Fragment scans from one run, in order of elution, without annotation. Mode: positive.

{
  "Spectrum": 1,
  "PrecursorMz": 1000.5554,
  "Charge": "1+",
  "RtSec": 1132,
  "m_z": [457.2947, 475.2958, 549.3441, 569.3245, 741.4181, 759.4130, 793.4850, 833.4876, 965.5186, 982.6299],
  "RelativeIntensity": [7, 19, 100, 15, 51, 60, 10, 44, 33, 7]
}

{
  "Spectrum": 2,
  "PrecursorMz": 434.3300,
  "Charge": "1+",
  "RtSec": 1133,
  "m_z": [263.1617, 333.2401, 334.2432, 363.2504, 403.3180, 415.3181, 434.3321],
  "RelativeIntensity": [9, 100, 17, 15, 8, 7, 89]
}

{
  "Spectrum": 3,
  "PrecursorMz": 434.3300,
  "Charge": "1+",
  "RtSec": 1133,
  "m_z": [333.2303, 334.2288, 363.2445, 364.2493, 403.3249, 404.3203, 415.3310, 416.3216],
  "RelativeIntensity": [100, 34, 65, 24, 11, 8, 15, 13]
}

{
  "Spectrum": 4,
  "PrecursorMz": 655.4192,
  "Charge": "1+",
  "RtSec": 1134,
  "m_z": [184.0731, 185.0771, 219.1741, 259.1684, 298.3103, 324.3063, 543.1897, 580.8802, 596.9151, 637.9773],
  "RelativeIntensity": [100, 10, 8, 7, 18, 7, 4, 5, 12, 9]
}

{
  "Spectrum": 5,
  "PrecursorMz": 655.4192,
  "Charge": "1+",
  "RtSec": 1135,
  "m_z": [184.0096, 259.1544, 298.2791, 581.3629, 599.3600, 637.4921, 638.5181],
  "RelativeIntensity": [14, 17, 9, 9, 28, 100, 5]
}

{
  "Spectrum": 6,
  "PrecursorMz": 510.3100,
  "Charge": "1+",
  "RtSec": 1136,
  "m_z": [104.1070, 184.0732, 185.0772, 191.0338, 231.1019, 247.0964, 248.0998, 270.2791, 287.1627, 323.1273, 341.1386, 369.2898, 453.2621, 492.3408],
  "RelativeIntensity": [23, 100, 4, 18, 4, 46, 8, 7, 4, 5, 6, 8, 5, 4]
}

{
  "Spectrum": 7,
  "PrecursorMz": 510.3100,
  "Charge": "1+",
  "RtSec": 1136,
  "m_z": [184.0657, 247.0946, 248.0813, 367.3037, 368.3123, 369.3197, 453.2659, 454.2821, 492.3871, 493.4033],
  "RelativeIntensity": [23, 20, 4, 22, 20, 100, 6, 5, 50, 24]
}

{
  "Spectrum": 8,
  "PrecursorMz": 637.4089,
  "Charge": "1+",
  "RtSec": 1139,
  "m_z": [203.0540, 259.1430, 581.3723],
  "RelativeIntensity": [9, 100, 19]
}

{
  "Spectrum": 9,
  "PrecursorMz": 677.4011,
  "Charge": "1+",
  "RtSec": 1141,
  "m_z": [184.0495, 377.2350, 399.2285, 548.3320, 604.4427, 617.5293, 618.4734, 621.3790, 631.3642, 641.5951, 647.4112, 659.6544, 660.4775],
  "RelativeIntensity": [24, 13, 11, 8, 10, 81, 6, 7, 7, 6, 22, 39, 100]
}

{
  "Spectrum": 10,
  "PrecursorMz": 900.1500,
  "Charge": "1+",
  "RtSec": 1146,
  "m_z": [339.9753, 340.9854, 341.9616, 524.1138, 525.1332, 526.0965, 542.1372, 543.2231, 544.1642, 882.2792, 883.1176],
  "RelativeIntensity": [14, 5, 8, 74, 28, 100, 10, 4, 10, 8, 22]
}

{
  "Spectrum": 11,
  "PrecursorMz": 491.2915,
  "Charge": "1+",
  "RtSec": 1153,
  "m_z": [183.0500, 193.1094, 221.0870, 239.0977, 391.2434, 399.2168, 417.2032, 421.2560, 435.2166, 447.2895, 455.2640, 473.2478],
  "RelativeIntensity": [10, 19, 40, 27, 4, 5, 31, 7, 100, 14, 24, 68]
}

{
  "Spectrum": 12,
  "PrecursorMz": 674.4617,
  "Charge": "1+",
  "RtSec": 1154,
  "m_z": [129.0910, 133.0853, 161.9303, 184.0732, 200.2383, 219.1746, 247.2052, 323.1852, 395.7421, 596.9341, 597.9349, 653.5470, 657.9033, 658.9003],
  "RelativeIntensity": [100, 13, 8, 70, 13, 8, 10, 13, 8, 38, 15, 8, 13, 9]
}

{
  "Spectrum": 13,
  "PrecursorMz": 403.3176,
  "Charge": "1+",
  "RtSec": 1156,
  "m_z": [251.1484, 303.2211, 315.2286, 321.2462, 333.2333, 343.2175, 347.1516, 385.2473, 403.3221],
  "RelativeIntensity": [31, 9, 37, 5, 100, 5, 8, 20, 5]
}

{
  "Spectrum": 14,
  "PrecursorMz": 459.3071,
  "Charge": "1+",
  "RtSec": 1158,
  "m_z": [171.1015, 193.1223, 199.1328, 205.1222, 207.1379, 219.1376, 233.1535, 270.2791, 298.3105, 311.1852, 325.2007, 339.2162, 353.2318, 403.2036],
  "RelativeIntensity": [27, 26, 28, 45, 25, 36, 27, 30, 37, 100, 75, 61, 38, 74]
}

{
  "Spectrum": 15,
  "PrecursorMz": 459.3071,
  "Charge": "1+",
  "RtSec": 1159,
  "m_z": [290.2185, 311.1493, 325.1823, 339.2011, 340.2327, 353.1835, 366.2269, 383.2486, 396.2854, 403.2155, 413.2901, 423.3427, 441.3392, 442.2930],
  "RelativeIntensity": [31, 29, 29, 20, 9, 13, 32, 100, 76, 100, 12, 9, 35, 50]
}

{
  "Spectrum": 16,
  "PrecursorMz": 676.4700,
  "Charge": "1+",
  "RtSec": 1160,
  "m_z": [119.0854, 120.0888, 184.0732],
  "RelativeIntensity": [40, 13, 100]
}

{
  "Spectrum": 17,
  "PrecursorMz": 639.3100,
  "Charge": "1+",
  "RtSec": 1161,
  "m_z": [219.1741, 337.0236, 393.0857, 394.0887, 470.1210, 525.1800, 526.1833, 527.1861, 527.3004, 581.2421, 582.2460, 583.2487, 583.3617, 639.3113],
  "RelativeIntensity": [53, 9, 12, 14, 8, 14, 56, 47, 10, 9, 86, 100, 17, 8]
}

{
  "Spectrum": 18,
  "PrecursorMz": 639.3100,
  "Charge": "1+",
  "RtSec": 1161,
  "m_z": [527.3034, 581.5308, 582.3163, 583.2377],
  "RelativeIntensity": [4, 18, 100, 58]
}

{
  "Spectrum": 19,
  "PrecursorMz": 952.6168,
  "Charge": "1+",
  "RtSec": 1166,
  "m_z": [272.3224, 316.2011, 521.1819, 573.4811, 762.5615, 767.8554, 831.5203, 865.3657, 867.7091, 896.5840, 906.6099, 917.4852, 934.7698, 935.7971],
  "RelativeIntensity": [13, 14, 14, 16, 18, 16, 15, 16, 34, 30, 33, 15, 100, 63]
}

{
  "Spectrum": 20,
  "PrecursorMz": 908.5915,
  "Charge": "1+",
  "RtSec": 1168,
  "m_z": [272.2247, 645.4724, 648.5666, 817.6219, 823.5569, 851.6856, 852.6386, 870.5590, 872.7526, 877.9290, 881.9880, 890.6402, 891.8193, 908.5995],
  "RelativeIntensity": [24, 12, 27, 16, 15, 13, 16, 13, 20, 25, 12, 100, 58, 75]
}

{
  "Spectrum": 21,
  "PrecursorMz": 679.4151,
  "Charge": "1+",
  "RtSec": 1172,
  "m_z": [184.0145, 401.2736, 468.4334, 588.4886, 611.4108, 619.5731, 623.4448, 643.5066, 649.5353, 661.4812, 662.4327],
  "RelativeIntensity": [33, 46, 12, 10, 15, 24, 20, 9, 22, 47, 100]
}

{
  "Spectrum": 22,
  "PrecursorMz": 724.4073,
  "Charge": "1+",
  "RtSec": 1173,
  "m_z": [361.2190, 364.2216, 583.5195, 626.6553, 637.3760, 668.3594, 675.5497, 681.5577, 689.3635, 690.4927, 694.2413, 706.4763, 707.5226],
  "RelativeIntensity": [37, 100, 5, 4, 7, 5, 7, 5, 9, 10, 19, 32, 22]
}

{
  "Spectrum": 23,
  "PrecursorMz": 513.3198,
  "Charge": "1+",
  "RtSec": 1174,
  "m_z": [191.0459, 209.0609, 221.0867, 265.1343, 288.2642, 341.1622, 415.2929, 421.2545, 457.2414, 467.3111, 469.1865, 494.4357, 495.3771, 496.3560],
  "RelativeIntensity": [19, 100, 11, 39, 13, 41, 13, 13, 45, 18, 23, 24, 73, 38]
}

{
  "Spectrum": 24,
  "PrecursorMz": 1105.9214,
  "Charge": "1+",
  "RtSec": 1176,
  "m_z": [608.3259, 632.7693, 830.5764, 842.5838, 973.6915, 1014.6653, 1020.7172, 1035.6212, 1042.8005, 1044.6783, 1059.6271, 1061.7535, 1087.9277, 1088.7185],
  "RelativeIntensity": [20, 20, 23, 17, 17, 16, 27, 16, 17, 32, 23, 40, 100, 49]
}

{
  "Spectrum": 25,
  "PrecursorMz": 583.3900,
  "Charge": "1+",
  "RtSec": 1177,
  "m_z": [219.1602, 526.2343, 527.2109, 527.8325],
  "RelativeIntensity": [94, 20, 100, 5]
}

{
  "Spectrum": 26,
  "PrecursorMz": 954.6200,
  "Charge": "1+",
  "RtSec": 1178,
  "m_z": [469.2830, 636.4991, 645.4710, 713.6469, 813.6068, 836.5262, 891.6396, 898.4736, 908.6035, 917.8898, 918.6749, 919.6500, 936.6370, 938.4885],
  "RelativeIntensity": [14, 12, 12, 14, 13, 19, 24, 11, 15, 20, 13, 31, 100, 20]
}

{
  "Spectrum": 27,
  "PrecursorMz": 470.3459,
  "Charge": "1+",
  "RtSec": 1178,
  "m_z": [239.0466, 240.0494, 270.2788, 288.1436, 288.2898, 413.0538, 414.0579, 452.3361, 470.3464],
  "RelativeIntensity": [3, 3, 57, 3, 3, 3, 13, 29, 100]
}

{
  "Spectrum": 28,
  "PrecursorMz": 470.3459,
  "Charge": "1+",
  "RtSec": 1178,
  "m_z": [270.2535, 288.2130, 316.2939, 413.0484, 414.0793, 452.3569, 453.2573, 470.3401],
  "RelativeIntensity": [54, 7, 4, 7, 34, 100, 5, 37]
}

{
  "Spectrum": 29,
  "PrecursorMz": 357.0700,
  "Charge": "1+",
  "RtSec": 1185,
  "m_z": [91.0574, 268.9953, 270.9754, 285.0095, 286.0098, 287.0067, 357.0674],
  "RelativeIntensity": [18, 5, 7, 35, 39, 100, 91]
}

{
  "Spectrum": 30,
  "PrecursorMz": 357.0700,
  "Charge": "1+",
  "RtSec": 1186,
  "m_z": [233.1413, 266.9782, 267.9626, 268.9705, 271.0062, 286.9734, 296.3274, 300.1675, 301.1585, 315.2444, 329.2444, 338.3521, 339.2395, 341.0380],
  "RelativeIntensity": [17, 33, 43, 100, 6, 17, 6, 6, 22, 8, 6, 9, 38, 12]
}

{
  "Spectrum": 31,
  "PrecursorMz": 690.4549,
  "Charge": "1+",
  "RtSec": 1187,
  "m_z": [505.3166, 543.3073, 561.2654, 599.3605, 617.3171, 655.4286, 672.4779, 673.4553, 681.6228],
  "RelativeIntensity": [10, 18, 100, 26, 83, 10, 9, 14, 7]
}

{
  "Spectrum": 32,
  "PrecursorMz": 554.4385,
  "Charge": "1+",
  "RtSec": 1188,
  "m_z": [295.1683, 354.2014, 372.2242, 413.2578, 536.3430, 537.1990],
  "RelativeIntensity": [24, 6, 100, 5, 10, 7]
}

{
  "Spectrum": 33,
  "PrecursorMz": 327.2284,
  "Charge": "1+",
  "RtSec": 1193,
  "m_z": [133.0728, 134.9919, 215.0913, 245.1877, 250.9644, 267.1748, 271.1037, 281.2379, 283.1544, 285.1187, 291.2606, 299.1993, 308.3286, 309.1726],
  "RelativeIntensity": [9, 7, 8, 9, 29, 10, 65, 20, 8, 13, 10, 18, 12, 100]
}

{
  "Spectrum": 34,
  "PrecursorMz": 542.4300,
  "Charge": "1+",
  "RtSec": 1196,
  "m_z": [149.0823, 195.0974, 196.0948, 281.1571, 282.1479, 283.1551, 358.2226, 359.2087, 360.2060, 493.4198, 497.4069, 523.4759, 524.4380, 542.4335],
  "RelativeIntensity": [5, 48, 31, 74, 84, 14, 61, 100, 23, 6, 4, 8, 5, 34]
}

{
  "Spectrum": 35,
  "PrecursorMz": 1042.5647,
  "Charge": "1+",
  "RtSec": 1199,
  "m_z": [289.1181, 493.2537, 573.3445, 777.4208, 857.4575, 909.4464, 927.5838, 1025.5780],
  "RelativeIntensity": [15, 50, 13, 100, 32, 6, 7, 5]
}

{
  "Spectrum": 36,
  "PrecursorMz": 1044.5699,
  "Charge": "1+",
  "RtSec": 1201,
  "m_z": [289.1785, 493.3162, 494.2845, 495.3295, 574.3742, 575.4020, 777.4335, 778.4575, 779.4545, 858.5514, 859.5762, 929.5725, 1026.5731, 1027.7206],
  "RelativeIntensity": [17, 24, 39, 21, 10, 7, 11, 61, 100, 12, 37, 10, 10, 13]
}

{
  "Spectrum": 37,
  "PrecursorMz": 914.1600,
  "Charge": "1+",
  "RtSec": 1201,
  "m_z": [339.9864, 342.0370, 538.2201, 539.1441, 540.1288, 556.1441, 558.1305, 897.1111],
  "RelativeIntensity": [10, 8, 69, 24, 100, 10, 13, 23]
}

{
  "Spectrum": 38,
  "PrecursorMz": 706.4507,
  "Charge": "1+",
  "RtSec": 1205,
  "m_z": [184.0065, 184.8607, 521.3616, 559.3939, 565.5403, 577.2724, 580.3635, 615.3890, 633.4097, 670.5782, 671.4640, 688.3902, 689.4162, 695.0906],
  "RelativeIntensity": [93, 6, 22, 19, 6, 100, 7, 4, 16, 4, 9, 27, 26, 4]
}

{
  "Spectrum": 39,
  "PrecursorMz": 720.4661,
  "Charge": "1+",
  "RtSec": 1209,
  "m_z": [184.0182, 184.9774, 259.2164, 535.4726, 577.4285, 579.6018, 637.3942, 655.4449, 660.4518, 674.5101, 684.6448, 685.6023, 702.5387, 703.5117],
  "RelativeIntensity": [100, 5, 5, 15, 5, 16, 11, 11, 7, 11, 24, 12, 51, 17]
}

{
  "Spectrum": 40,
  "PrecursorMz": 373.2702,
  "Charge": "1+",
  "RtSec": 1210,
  "m_z": [303.1775, 317.1395, 327.2007, 355.2234],
  "RelativeIntensity": [17, 7, 100, 10]
}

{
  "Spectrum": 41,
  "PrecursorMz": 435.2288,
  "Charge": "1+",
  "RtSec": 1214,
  "m_z": [305.0631, 323.0999, 361.1637, 379.1760, 417.2267],
  "RelativeIntensity": [4, 18, 24, 100, 12]
}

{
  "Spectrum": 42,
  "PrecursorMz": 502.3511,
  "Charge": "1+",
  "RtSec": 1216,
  "m_z": [304.2640, 305.2604, 306.2491, 349.2272, 361.2617, 399.1985, 431.3770, 432.3371, 446.2614, 459.3393, 466.3316, 484.3187, 485.3430],
  "RelativeIntensity": [20, 31, 6, 5, 61, 4, 21, 10, 8, 14, 4, 28, 100]
}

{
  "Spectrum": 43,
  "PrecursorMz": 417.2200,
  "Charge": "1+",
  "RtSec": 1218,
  "m_z": [119.0517, 120.0339, 129.0506, 157.0855, 164.9902, 288.3319, 297.0931, 315.2157, 329.2118, 335.2303, 347.1479, 361.1364, 389.2163, 399.3230],
  "RelativeIntensity": [11, 9, 24, 9, 12, 9, 9, 21, 10, 11, 10, 100, 69, 50]
}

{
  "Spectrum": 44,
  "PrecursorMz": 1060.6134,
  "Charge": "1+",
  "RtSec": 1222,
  "m_z": [251.1963, 265.2120, 493.3026, 535.3987, 549.3615, 777.5095, 819.6126, 833.5004, 875.5873, 1017.3642, 1042.6310, 1043.6481, 1060.6211],
  "RelativeIntensity": [4, 11, 6, 22, 36, 10, 79, 100, 5, 7, 15, 25, 7]
}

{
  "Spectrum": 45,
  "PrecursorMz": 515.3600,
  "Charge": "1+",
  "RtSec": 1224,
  "m_z": [386.1559, 441.2881, 442.2462, 497.3516, 498.2729],
  "RelativeIntensity": [5, 28, 100, 6, 11]
}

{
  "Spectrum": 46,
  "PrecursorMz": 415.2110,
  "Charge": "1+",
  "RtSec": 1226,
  "m_z": [119.0464, 126.9758, 133.0016, 277.0846, 295.0822, 397.3008],
  "RelativeIntensity": [100, 7, 6, 7, 24, 17]
}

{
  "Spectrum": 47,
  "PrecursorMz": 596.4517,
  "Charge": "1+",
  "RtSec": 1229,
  "m_z": [237.0647, 281.0966, 337.1623, 414.2333, 578.4075],
  "RelativeIntensity": [6, 21, 100, 26, 10]
}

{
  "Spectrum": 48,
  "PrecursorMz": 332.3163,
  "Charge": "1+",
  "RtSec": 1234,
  "m_z": [91.0543, 118.0861, 122.0811, 240.2684, 284.2947, 314.3054, 332.3127],
  "RelativeIntensity": [2, 1, 14, 5, 13, 2, 100]
}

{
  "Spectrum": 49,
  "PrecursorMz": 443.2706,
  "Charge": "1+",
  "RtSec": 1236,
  "m_z": [288.2504, 289.2502, 369.2422, 386.2169, 387.1870, 388.2086, 424.3134, 425.2971, 426.3255, 443.2680],
  "RelativeIntensity": [18, 4, 4, 6, 100, 8, 5, 32, 5, 29]
}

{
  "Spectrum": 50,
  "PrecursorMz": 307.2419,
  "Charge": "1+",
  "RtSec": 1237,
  "m_z": [145.0588, 195.0921, 201.1467, 251.0880, 289.1945],
  "RelativeIntensity": [18, 16, 60, 100, 8]
}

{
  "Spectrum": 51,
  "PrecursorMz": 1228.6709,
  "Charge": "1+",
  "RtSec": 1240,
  "m_z": [419.1763, 549.4319, 569.2608, 609.3260, 703.3944, 833.4701, 853.5350, 987.5092, 1077.7102, 1117.6191],
  "RelativeIntensity": [17, 38, 5, 6, 31, 88, 12, 93, 10, 100]
}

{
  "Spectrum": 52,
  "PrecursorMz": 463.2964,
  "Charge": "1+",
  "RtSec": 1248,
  "m_z": [351.1464, 389.2013, 407.2409, 445.2897],
  "RelativeIntensity": [5, 64, 100, 55]
}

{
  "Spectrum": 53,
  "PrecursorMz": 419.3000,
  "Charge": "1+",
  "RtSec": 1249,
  "m_z": [147.0259, 148.0311, 203.1012, 204.0929, 259.1495, 260.1642, 346.2041, 356.2597, 363.1466, 401.2547],
  "RelativeIntensity": [15, 8, 99, 100, 37, 63, 5, 7, 97, 6]
}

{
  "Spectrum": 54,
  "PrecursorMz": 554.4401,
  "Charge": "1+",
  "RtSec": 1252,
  "m_z": [295.1611, 356.2658, 372.2370, 413.2787, 506.5208, 510.4999, 536.3813, 537.3519, 554.4346],
  "RelativeIntensity": [99, 6, 100, 8, 7, 5, 37, 18, 61]
}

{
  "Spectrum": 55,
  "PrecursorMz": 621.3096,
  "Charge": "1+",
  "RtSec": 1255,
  "m_z": [565.2591, 566.2567],
  "RelativeIntensity": [100, 16]
}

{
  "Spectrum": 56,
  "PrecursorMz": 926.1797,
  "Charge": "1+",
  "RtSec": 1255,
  "m_z": [339.9969, 552.1581, 570.1457, 909.1584],
  "RelativeIntensity": [10, 100, 14, 11]
}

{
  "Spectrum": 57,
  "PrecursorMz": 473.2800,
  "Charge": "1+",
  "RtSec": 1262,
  "m_z": [311.1462, 323.1531, 389.2630, 399.2213, 417.2468, 455.3031],
  "RelativeIntensity": [29, 6, 100, 8, 24, 23]
}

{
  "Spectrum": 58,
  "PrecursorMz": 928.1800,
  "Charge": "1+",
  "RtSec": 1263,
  "m_z": [340.0497, 341.9937, 552.1437, 553.1254, 554.1357, 570.1305, 571.1560, 572.2327, 910.3429, 911.2072],
  "RelativeIntensity": [9, 7, 68, 27, 100, 11, 4, 16, 7, 19]
}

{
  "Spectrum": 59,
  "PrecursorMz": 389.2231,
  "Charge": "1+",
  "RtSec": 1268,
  "m_z": [129.0473, 137.0058, 270.2855, 298.3445, 314.3202, 315.2091, 332.3093, 333.2194, 343.2441, 353.3817, 361.2730, 370.3370, 371.3034, 372.2697],
  "RelativeIntensity": [14, 8, 7, 24, 7, 21, 66, 100, 8, 11, 8, 26, 78, 8]
}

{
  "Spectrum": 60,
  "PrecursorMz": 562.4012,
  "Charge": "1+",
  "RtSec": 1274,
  "m_z": [303.1383, 341.2088, 373.1624, 380.2188, 390.2505, 433.3812, 475.3492, 503.2795, 506.4408, 518.5318, 527.3453, 544.3729, 545.3672, 553.6365],
  "RelativeIntensity": [41, 20, 34, 41, 24, 14, 17, 22, 15, 14, 28, 100, 59, 15]
}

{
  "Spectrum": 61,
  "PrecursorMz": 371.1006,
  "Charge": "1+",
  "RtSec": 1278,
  "m_z": [91.0574, 266.9994, 268.9774, 285.0091, 299.0609, 313.1799, 315.1580, 355.0693],
  "RelativeIntensity": [15, 5, 9, 100, 6, 12, 24, 38]
}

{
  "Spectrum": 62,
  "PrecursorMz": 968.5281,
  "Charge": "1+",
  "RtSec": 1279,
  "m_z": [289.1714, 419.2802, 475.3732, 493.2708, 573.3045, 703.3332, 759.4746, 817.4258, 853.5565, 857.4608, 932.6818, 933.5912, 950.5843, 951.5242],
  "RelativeIntensity": [11, 11, 5, 5, 20, 100, 6, 26, 6, 39, 4, 5, 17, 45]
}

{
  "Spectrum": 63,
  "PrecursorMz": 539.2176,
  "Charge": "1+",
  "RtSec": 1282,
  "m_z": [183.1206, 321.9849, 520.6052, 521.5653, 522.1966],
  "RelativeIntensity": [12, 15, 4, 15, 100]
}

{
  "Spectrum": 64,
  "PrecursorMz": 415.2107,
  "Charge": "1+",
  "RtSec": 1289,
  "m_z": [119.0284, 126.9729, 132.9856, 270.2480, 277.0543, 295.0819, 397.2636],
  "RelativeIntensity": [100, 7, 5, 8, 7, 26, 10]
}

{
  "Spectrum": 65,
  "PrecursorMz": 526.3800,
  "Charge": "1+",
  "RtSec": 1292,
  "m_z": [184.0481, 185.0371, 270.2730, 271.2629, 507.4130, 508.3952, 509.3777],
  "RelativeIntensity": [27, 9, 9, 11, 100, 72, 9]
}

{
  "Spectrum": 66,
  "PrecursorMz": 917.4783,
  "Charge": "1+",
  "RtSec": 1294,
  "m_z": [657.5916, 832.7298, 847.4132, 873.6199, 887.6402, 899.5732],
  "RelativeIntensity": [14, 5, 100, 9, 4, 21]
}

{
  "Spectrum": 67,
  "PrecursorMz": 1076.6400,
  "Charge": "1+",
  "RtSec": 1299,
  "m_z": [265.2522, 549.4783, 550.3582, 551.4387, 794.6300, 833.5214, 834.5237, 835.5796, 1058.8414, 1059.7515],
  "RelativeIntensity": [6, 7, 19, 14, 4, 10, 45, 100, 5, 9]
}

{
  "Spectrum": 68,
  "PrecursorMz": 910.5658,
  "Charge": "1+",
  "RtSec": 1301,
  "m_z": [282.9754, 509.2839, 649.7222, 650.6515, 707.4356, 725.3583, 763.4899, 781.4889, 819.5385, 836.6259, 837.5107, 875.6906, 892.6191, 893.5889],
  "RelativeIntensity": [12, 11, 6, 63, 10, 53, 27, 100, 24, 4, 59, 22, 12, 11]
}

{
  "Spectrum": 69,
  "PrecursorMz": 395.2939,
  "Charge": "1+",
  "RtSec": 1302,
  "m_z": [227.1389, 241.1188, 283.1240, 297.1645, 321.2157, 325.2486, 335.3610, 339.1863, 349.2505, 353.2490, 359.2704, 367.2513, 377.2638, 378.2273],
  "RelativeIntensity": [7, 11, 26, 14, 5, 5, 4, 100, 8, 51, 8, 21, 83, 8]
}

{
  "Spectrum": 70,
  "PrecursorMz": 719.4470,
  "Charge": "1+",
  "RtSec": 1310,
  "m_z": [478.1431, 488.2394, 516.2278, 534.2396, 544.3207, 600.3770, 656.4248],
  "RelativeIntensity": [5, 21, 12, 16, 100, 18, 8]
}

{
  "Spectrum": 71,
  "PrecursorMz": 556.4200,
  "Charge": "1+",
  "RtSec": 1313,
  "m_z": [197.0382, 241.0464, 270.2448, 297.1356, 374.1919, 538.3013, 539.4014],
  "RelativeIntensity": [5, 5, 13, 100, 10, 5, 7]
}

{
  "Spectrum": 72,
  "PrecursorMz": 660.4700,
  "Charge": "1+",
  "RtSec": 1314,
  "m_z": [184.0732, 251.1276, 252.1309, 253.1330, 307.1903, 308.1936, 309.1966, 351.2052, 352.2087, 400.1829, 401.1895, 418.1942, 419.1965, 513.3114],
  "RelativeIntensity": [100, 44, 38, 17, 23, 38, 21, 10, 11, 11, 13, 10, 9, 11]
}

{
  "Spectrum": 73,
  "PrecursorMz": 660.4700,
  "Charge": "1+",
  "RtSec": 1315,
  "m_z": [184.0734, 474.2788, 475.2948, 513.3657, 529.2618, 530.3593, 531.3686, 537.3704, 586.3655, 587.4454, 625.4698, 630.3549, 642.4694, 643.4911],
  "RelativeIntensity": [7, 11, 16, 13, 7, 51, 100, 12, 9, 25, 8, 13, 13, 17]
}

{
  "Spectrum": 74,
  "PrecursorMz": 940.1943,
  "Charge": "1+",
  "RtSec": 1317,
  "m_z": [339.9620, 566.1261, 566.7404, 584.1475, 923.1184],
  "RelativeIntensity": [10, 100, 4, 17, 11]
}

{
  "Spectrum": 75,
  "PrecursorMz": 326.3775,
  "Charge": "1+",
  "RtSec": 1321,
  "m_z": [135.1530, 183.1200, 256.1984, 269.1151, 270.1044, 271.1460, 280.2530, 282.2561, 284.2949, 285.1283, 290.3036, 294.3138, 308.2056, 309.2105],
  "RelativeIntensity": [5, 11, 7, 12, 33, 6, 5, 7, 10, 6, 12, 9, 100, 38]
}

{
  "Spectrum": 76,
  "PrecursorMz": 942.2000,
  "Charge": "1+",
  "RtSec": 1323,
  "m_z": [340.0161, 342.0098, 566.1714, 567.1823, 568.1533, 584.1680, 586.2414, 681.5963, 925.0759],
  "RelativeIntensity": [9, 5, 62, 27, 100, 9, 16, 4, 17]
}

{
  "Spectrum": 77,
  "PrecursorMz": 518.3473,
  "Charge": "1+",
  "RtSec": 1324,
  "m_z": [262.2432, 264.2518, 389.1915, 399.2324, 445.2587, 459.2985, 461.2621, 462.2857, 472.3328, 482.4312, 483.3222, 499.3513, 500.3922, 501.3139],
  "RelativeIntensity": [16, 20, 21, 16, 36, 13, 14, 44, 27, 12, 57, 25, 100, 71]
}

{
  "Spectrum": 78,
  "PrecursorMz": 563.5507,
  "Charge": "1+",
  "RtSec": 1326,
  "m_z": [219.1358, 265.2464, 282.2460, 283.2466, 305.1877, 309.2151, 477.3206, 529.4366, 546.4103, 547.4328],
  "RelativeIntensity": [6, 4, 99, 100, 6, 20, 6, 4, 13, 90]
}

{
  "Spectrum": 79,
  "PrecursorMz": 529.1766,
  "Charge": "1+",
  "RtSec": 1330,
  "m_z": [155.0807, 339.9897, 387.2419, 455.3132, 473.2982, 510.4248, 511.5452, 512.1750],
  "RelativeIntensity": [8, 10, 5, 9, 33, 7, 26, 100]
}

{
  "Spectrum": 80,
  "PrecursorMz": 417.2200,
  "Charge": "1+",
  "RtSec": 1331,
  "m_z": [129.0323, 297.1025, 311.1267, 323.1295, 347.1470, 361.1334, 361.7346, 375.1717, 389.2058, 399.2392],
  "RelativeIntensity": [27, 8, 9, 5, 7, 100, 5, 6, 89, 25]
}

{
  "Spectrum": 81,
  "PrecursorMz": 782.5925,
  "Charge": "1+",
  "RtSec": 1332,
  "m_z": [184.0266, 408.4576, 445.1887, 509.5416, 523.5575, 599.6236, 641.6033, 695.5592, 723.4937, 724.5267, 726.4580, 747.4384, 764.5153, 765.5510],
  "RelativeIntensity": [36, 14, 11, 11, 7, 15, 11, 7, 100, 9, 13, 10, 31, 23]
}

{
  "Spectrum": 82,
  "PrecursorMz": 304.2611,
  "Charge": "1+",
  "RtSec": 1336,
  "m_z": [107.0455, 122.0405, 123.0545, 220.2122, 247.2582, 248.1259, 256.2557, 257.2789, 258.1949, 269.1949, 276.1897, 285.2232, 286.2001, 287.1510],
  "RelativeIntensity": [6, 57, 7, 7, 9, 11, 61, 21, 55, 12, 7, 44, 100, 71]
}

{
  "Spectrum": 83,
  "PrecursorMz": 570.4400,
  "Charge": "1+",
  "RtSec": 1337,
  "m_z": [270.2529, 283.1589, 304.2673, 311.1751, 316.3183, 330.3019, 359.2467, 360.2858, 361.2994, 388.2157, 526.4892, 552.4176, 553.4286, 561.9443],
  "RelativeIntensity": [37, 12, 52, 100, 9, 14, 13, 78, 41, 79, 22, 81, 46, 8]
}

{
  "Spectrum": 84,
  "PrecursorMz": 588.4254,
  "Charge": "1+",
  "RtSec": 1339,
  "m_z": [132.0757, 270.2304, 315.2145, 392.3003, 425.2846, 441.3134, 459.3205, 475.3402, 532.3138, 552.4946, 553.4423, 570.4017, 571.3735, 580.1561],
  "RelativeIntensity": [24, 60, 18, 14, 86, 38, 42, 16, 31, 19, 75, 93, 100, 14]
}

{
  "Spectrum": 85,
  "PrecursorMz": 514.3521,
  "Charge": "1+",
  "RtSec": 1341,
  "m_z": [270.2450, 271.2452, 288.2503, 316.3049, 385.1911, 399.3145, 441.2483, 443.3430, 457.2708, 458.2823, 495.4522, 496.4230, 497.3369, 505.4778],
  "RelativeIntensity": [40, 9, 11, 4, 6, 7, 100, 13, 5, 8, 9, 22, 39, 9]
}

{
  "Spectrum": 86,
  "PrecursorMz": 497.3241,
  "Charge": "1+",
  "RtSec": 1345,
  "m_z": [288.3572, 342.2863, 367.2379, 381.2344, 441.2616, 442.2487, 451.2723, 459.2724, 461.2264, 478.4322, 479.3583, 480.4034],
  "RelativeIntensity": [4, 8, 8, 6, 100, 6, 10, 5, 11, 6, 74, 16]
}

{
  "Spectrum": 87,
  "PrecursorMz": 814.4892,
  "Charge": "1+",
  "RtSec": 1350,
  "m_z": [184.0023, 549.3331, 573.3587, 628.6036, 629.5884, 796.6007, 797.5694],
  "RelativeIntensity": [5, 54, 9, 6, 100, 17, 83]
}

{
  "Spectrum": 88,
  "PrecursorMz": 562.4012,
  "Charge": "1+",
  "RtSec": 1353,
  "m_z": [270.2596, 286.2286, 303.1519, 341.3468, 373.2119, 380.2487, 421.3057, 461.2809, 475.3044, 506.3486, 526.4346, 527.3701, 544.3448, 545.3615],
  "RelativeIntensity": [6, 21, 100, 12, 5, 9, 68, 6, 7, 17, 6, 9, 40, 26]
}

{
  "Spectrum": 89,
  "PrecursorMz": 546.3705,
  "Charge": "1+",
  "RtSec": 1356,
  "m_z": [177.0764, 249.0681, 278.0863, 313.3122, 487.2860, 490.3682, 511.4524, 518.4620, 527.5217, 528.4348, 529.3862],
  "RelativeIntensity": [14, 22, 4, 5, 7, 6, 8, 5, 6, 26, 100]
}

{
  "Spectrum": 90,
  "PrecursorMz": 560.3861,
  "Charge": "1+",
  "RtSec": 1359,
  "m_z": [243.1066, 343.1752, 397.3198, 417.2794, 419.3725, 445.3539, 446.3429, 490.4705, 501.3126, 504.3189, 524.4788, 525.3276, 542.4310, 543.4022],
  "RelativeIntensity": [8, 23, 11, 17, 12, 7, 7, 12, 7, 17, 12, 13, 57, 100]
}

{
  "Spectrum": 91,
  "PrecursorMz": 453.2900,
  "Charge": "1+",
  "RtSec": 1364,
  "m_z": [315.2289, 345.2388, 351.2055, 352.2088, 353.2024, 367.2621, 369.1248, 382.2189, 383.2133, 415.3174, 416.3209, 417.3243, 423.2813, 453.2907],
  "RelativeIntensity": [7, 4, 4, 12, 24, 4, 7, 9, 17, 45, 24, 5, 4, 100]
}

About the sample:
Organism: Homo sapiens
Acquired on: LTQ Orbitrap Velos
Preparation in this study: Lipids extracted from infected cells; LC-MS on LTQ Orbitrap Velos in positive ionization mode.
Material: cells
Strain: 2B4
Dose: MOI 5
Method: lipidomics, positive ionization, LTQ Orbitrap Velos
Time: 48 h post-infection
Treatment: icSARS-CoV infection
Data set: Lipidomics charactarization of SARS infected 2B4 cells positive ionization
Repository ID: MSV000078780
